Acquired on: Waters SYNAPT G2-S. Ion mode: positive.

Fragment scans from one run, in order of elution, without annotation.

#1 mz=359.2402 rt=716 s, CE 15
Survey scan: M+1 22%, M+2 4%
top [50-100%] at m/z 359.2412.
mid [5-20%] at m/z 158.9623 167.1217 204.1023 229.1196 249.1123 267.7438 289.2981 314.0984 315.1622 317.9730 330.1292 332.0886 344.3308 344.3743.
low [0-5%] at m/z 160.0773 292.8501 297.9454 298.7741 309.0782.

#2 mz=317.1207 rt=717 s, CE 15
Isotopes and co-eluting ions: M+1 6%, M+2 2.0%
top [50-100%] at m/z 176.9822 184.8896 187.1105 238.0668 248.1233 255.1154 317.1192.
high [20-50%] at m/z 135.0764 182.0482 184.8840 212.1051 224.1041 250.1331 302.2332.

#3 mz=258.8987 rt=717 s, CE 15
top [50-100%] at m/z 121.0724 133.0797 134.0858 139.0782 151.9409 160.0881 161.1050 182.0745 186.0992 190.1331 200.1261 216.1099 220.0735.
high [20-50%] at m/z 110.0593 118.0514 154.0655 157.0667 161.0940 182.0957 197.1129 215.9319 230.1291 243.0696 247.1384.

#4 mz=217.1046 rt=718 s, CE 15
top [50-100%] at m/z 111.0396 117.9757 133.0557 143.0745 148.1625 148.9570 149.1197 155.9429 159.0919 159.1871 160.0853 160.1246 161.1134 168.1234 171.8022 191.9211 198.0093 203.0632 203.1317.
high [20-50%] at m/z 108.0793 111.0544 113.1525 120.9384 122.0869 130.0639 136.0769 148.0891 150.1035 161.0995 177.0452 179.1886 183.8631 191.9602 192.9123 201.9816 205.8945.

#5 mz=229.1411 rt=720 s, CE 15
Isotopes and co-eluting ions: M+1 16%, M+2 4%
top [50-100%] at m/z 121.0762 170.0750 173.1106.
high [20-50%] at m/z 122.0704 123.1201 130.0639 132.0806 146.0690 146.0866 150.1035 172.0905 173.1046 183.0775 196.0877 216.1357.

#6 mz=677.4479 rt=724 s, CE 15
top [50-100%] at m/z 677.4545.
mid [5-20%] at m/z 115.1208 150.9891 206.8554 221.0798 253.0423 317.1512 326.9078 339.3017 366.0715 404.8224 420.2828 421.2809 424.4213 432.5301 450.7951 453.8492 470.3766 490.8394 502.3639 540.0207 560.5477 573.5334 594.0264 630.4365.
low [0-5%] at m/z 329.2451 333.1740 404.8355 473.1069 479.6893 489.3684 530.2741 563.4815 587.5040 632.7619 633.4960.

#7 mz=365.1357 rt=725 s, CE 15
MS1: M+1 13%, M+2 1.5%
top [50-100%] at m/z 365.1388.
high [20-50%] at m/z 106.0634 119.0870 161.0163 184.8918 299.2165 356.1234 356.2927 362.3919.
mid [5-20%] at m/z 231.0608 243.0850 325.1468 326.9660.

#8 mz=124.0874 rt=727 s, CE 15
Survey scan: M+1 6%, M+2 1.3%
top [50-100%] at m/z 124.0854.
mid [5-20%] at m/z 114.1288 118.9860 119.0850.

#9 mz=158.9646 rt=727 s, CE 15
top [50-100%] at m/z 123.0842 145.0759.
high [20-50%] at m/z 117.0565 117.0707 118.0689 142.0676 143.0687 143.9364.
mid [5-20%] at m/z 145.0825.

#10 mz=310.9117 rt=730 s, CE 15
top [50-100%] at m/z 156.0772 176.0647 189.0529 240.1296 254.9465 279.0878.
high [20-50%] at m/z 108.0454 145.0635 157.0768 227.1540 296.1339.

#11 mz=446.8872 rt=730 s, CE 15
top [50-100%] at m/z 106.9536 177.0161.
high [20-50%] at m/z 106.9493 158.9653 166.9699 168.0611 175.9396 323.0847 403.1912 406.0910.

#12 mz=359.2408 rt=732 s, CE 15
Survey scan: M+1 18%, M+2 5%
top [50-100%] at m/z 359.2402.
high [20-50%] at m/z 230.1448.
mid [5-20%] at m/z 108.8926 121.9854 149.8921 197.0695 200.8675 275.1277 303.0439 304.1198 309.0089 315.1354 322.1147 350.3483 353.6548.
low [0-5%] at m/z 272.8914 347.4073.

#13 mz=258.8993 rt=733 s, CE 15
top [50-100%] at m/z 134.0978 147.0835 161.0941 172.0632 186.1313 191.9622 199.1380 233.1404 242.1436 244.1145.
high [20-50%] at m/z 105.0735 137.0711 145.0875 174.1295 185.1331 218.1198.

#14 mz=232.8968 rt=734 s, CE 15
top [50-100%] at m/z 117.0572 123.0894 150.0815 223.1487.
high [20-50%] at m/z 106.0655 132.0827 133.0792 175.0975 176.1366 194.0833.

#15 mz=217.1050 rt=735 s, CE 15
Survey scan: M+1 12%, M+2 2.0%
top [50-100%] at m/z 106.0672 128.0651 148.1819 150.0759 178.0997 204.0817 217.1016.
high [20-50%] at m/z 147.9940 153.0673 161.0723 165.1381 175.0646 176.0952 177.1335 189.2318 200.0825 200.1169.

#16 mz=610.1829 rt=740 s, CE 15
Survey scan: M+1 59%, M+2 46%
top [50-100%] at m/z 221.0861 266.9988 281.0515 355.0688.
high [20-50%] at m/z 147.0663 355.0756 356.0718 400.9857.
mid [5-20%] at m/z 148.0641 149.0449 207.0334 221.0808 222.0858 223.0852 267.9951 268.0031 268.9950 282.0525 283.0467 326.9636 357.0676 384.9533 401.9819 415.0418 416.0298 610.1803.
low [0-5%] at m/z 121.8384 239.8650 248.9856 285.0094 326.9714 328.9695 358.0687 398.3552 412.7922 417.0315.

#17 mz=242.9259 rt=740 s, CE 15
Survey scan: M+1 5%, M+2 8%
top [50-100%] at m/z 117.0600 130.0653 137.1107 143.0569 160.0888 168.0693 168.1282 168.9406 201.1155.
high [20-50%] at m/z 109.0763 124.0850 157.0898 157.8323 159.1044 165.1139 172.1029 174.1010 188.1226 197.2447 201.0864 202.1110 234.8487.

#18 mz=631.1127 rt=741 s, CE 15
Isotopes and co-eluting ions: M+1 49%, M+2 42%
top [50-100%] at m/z 631.1049 631.1194.
high [20-50%] at m/z 441.3838.
mid [5-20%] at m/z 106.9500 122.9269 132.0553 197.0258 226.9499 232.8970 232.9029 233.0205 233.1458 243.0716 243.2088 266.2842 281.0481 361.7551 390.2415 416.7625 427.1906 446.8999 469.7619 480.8361 498.1933 587.4933 593.3702 599.8610 613.6425.

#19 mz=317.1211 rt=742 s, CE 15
top [50-100%] at m/z 167.0946 317.1205.
mid [5-20%] at m/z 190.1242 192.9828 234.1052 248.1146 255.1167 261.0354 315.3461.

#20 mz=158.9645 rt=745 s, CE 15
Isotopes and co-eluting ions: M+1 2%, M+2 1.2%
top [50-100%] at m/z 118.0881 121.0771 142.0644.
high [20-50%] at m/z 116.0586 142.0414 143.0704.
mid [5-20%] at m/z 142.0684.

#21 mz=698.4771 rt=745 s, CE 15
top [50-100%] at m/z 698.4833.
mid [5-20%] at m/z 675.3143.
low [0-5%] at m/z 106.9534 124.9206 139.9165 162.9742 180.1367 256.8117 258.8933 258.8997 309.8379 312.8831 322.8600 414.8112 425.3513 427.3397 428.8335 434.4320 452.9546 471.2733 476.0491 479.6578 539.3215 572.6132 582.8505 625.3461 640.0717 668.8267 669.2449.

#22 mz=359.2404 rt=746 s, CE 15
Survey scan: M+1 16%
top [50-100%] at m/z 359.2407.
mid [5-20%] at m/z 107.9664 119.0883 133.9273 167.8884 167.9922 183.1734 201.0725 203.2044 223.1206 225.7577 226.1483 235.1211 236.1097 248.1275 249.1609 260.7849 289.1863 298.2950 302.2030 331.1115 344.0446 351.9838 352.8083.
low [0-5%] at m/z 131.9249 153.0537 157.0696 158.0050 233.8032 264.7452 288.0307 299.0002 323.7289 329.2329 347.8102 352.0155.

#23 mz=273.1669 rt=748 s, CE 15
top [50-100%] at m/z 273.1685.
high [20-50%] at m/z 149.0719 153.0464 175.1120 193.0919.
mid [5-20%] at m/z 135.1019 174.0652 177.1413 177.2045 180.0866 191.1057 196.1134 199.0934 204.1643 211.1241 216.9792 255.1261.

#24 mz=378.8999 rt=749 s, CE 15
top [50-100%] at m/z 110.0680 141.1013 257.1516 279.0914 340.2707.
high [20-50%] at m/z 116.1009 278.1212 293.1707 341.3637.

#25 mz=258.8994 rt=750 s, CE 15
top [50-100%] at m/z 121.0847 136.0872 154.1241 170.0677 200.1053 212.2656 228.0691 229.1488.
high [20-50%] at m/z 148.0890 149.0692 159.0654 159.1348 160.0901 162.0610 163.0645 174.1051 186.0930 192.1221 231.0471.

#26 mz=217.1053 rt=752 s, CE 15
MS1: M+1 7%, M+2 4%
top [50-100%] at m/z 115.0548 119.0592 137.0680 150.0666 160.0862 176.1054 194.1120.
high [20-50%] at m/z 120.8970 120.9836 121.0677 128.0628 129.0630 135.0917 136.0210 136.1020 148.1287 152.0485 158.0820 158.0970 161.0899 162.1013 175.1116 176.1140 184.8489 199.2325.

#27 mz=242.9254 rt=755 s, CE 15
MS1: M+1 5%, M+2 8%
top [50-100%] at m/z 124.0878 138.0887 161.1051 161.9177 172.0627 182.8587 185.1173 186.0631 186.0827 194.2419 197.1047 198.1256 203.1308.
high [20-50%] at m/z 106.0661 114.0359 121.0773 126.0986 153.0707 174.0978 185.1099 196.0970 197.0940 212.1224 227.1141.

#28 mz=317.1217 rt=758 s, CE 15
top [50-100%] at m/z 143.0740 184.8880 184.9782 190.0445 202.1937 211.1254 276.0614 276.1492 278.0446 300.2667 317.1241.
high [20-50%] at m/z 163.1248 217.1364 224.1403 256.1205 277.0666 278.1683.

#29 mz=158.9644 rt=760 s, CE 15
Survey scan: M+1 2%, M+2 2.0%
top [50-100%] at m/z 106.0649 115.0531 135.0923 143.0785.
high [20-50%] at m/z 109.8893 120.9503.

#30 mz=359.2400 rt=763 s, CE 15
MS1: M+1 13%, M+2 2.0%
top [50-100%] at m/z 359.2394.
mid [5-20%] at m/z 152.0608 170.8437 172.0994 182.2045 184.9243 185.0066 189.1588 190.7742 199.1348 202.0712 206.2442 235.9955 247.2382 259.8890 262.0002 264.1165 271.9848 282.2256 288.1078 297.8116 304.0013 312.0732 312.0847 325.2168 349.0528 356.0924.
low [0-5%] at m/z 170.1071 189.0589 193.0403 224.0337 248.9777 249.1470 322.6639 344.3406 352.1095.
